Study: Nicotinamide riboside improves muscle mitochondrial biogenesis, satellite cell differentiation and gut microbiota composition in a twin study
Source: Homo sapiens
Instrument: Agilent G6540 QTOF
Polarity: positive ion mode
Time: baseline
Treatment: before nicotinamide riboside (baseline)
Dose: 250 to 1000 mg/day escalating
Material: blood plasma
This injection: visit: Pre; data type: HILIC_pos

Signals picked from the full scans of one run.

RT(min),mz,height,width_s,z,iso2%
5.24,559.515,5.3e2,12,-,-
5.24,541.449,5.3e2,13,-,-
5.24,223.153,4.5e2,9,-,-
5.24,256.174,3.8e2,12,-,-
5.25,250.178,1.0e3,21,-,-
5.25,237.170,6.6e2,6,-,-
5.25,114.055,5.5e2,14,-,-
5.27,251.185,9.3e2,35,-,-
5.27,450.317,5.7e2,9,-,-
5.27,210.160,4.8e2,10,-,-
5.27,136.048,4.0e2,9,-,-
5.28,140.068,1.7e3,20,-,-
5.28,380.337,1.0e3,43,-,-
5.28,377.325,8.6e2,15,-,-
5.28,322.286,6.9e2,7,-,-
5.28,221.027,6.8e2,2,-,-
5.28,122.054,4.9e2,10,-,-
5.28,587.546,3.9e2,5,-,-
5.29,174.124,6.3e2,6,-,-
5.29,208.132,6.2e2,9,-,-
5.29,170.130,4.9e2,7,-,-
5.29,265.118,4.2e2,6,-,-
5.29,513.420,4.2e2,13,-,-
5.29,279.203,4.0e2,9,-,-
5.30,359.125,1.7e3,20,-,-
5.30,406.330,1.0e3,22,-,-
5.30,226.160,8.9e2,2,-,-
5.30,237.234,7.0e2,7,-,-
5.31,473.172,4.1e2,3,-,-
5.33,599.235,1.1e3,4,-,-
5.33,193.142,8.1e2,16,-,-
5.33,472.171,6.5e2,10,-,-
5.33,330.097,6.4e2,13,-,-
5.33,239.151,5.8e2,4,-,-
5.33,446.135,5.7e2,5,-,-
5.33,114.066,5.6e2,9,-,-
5.34,123.044,1.9e3,2,-,-
5.34,501.199,1.9e3,20,-,-
5.34,119.049,1.1e3,3,-,-
5.34,416.147,1.0e3,5,1,-
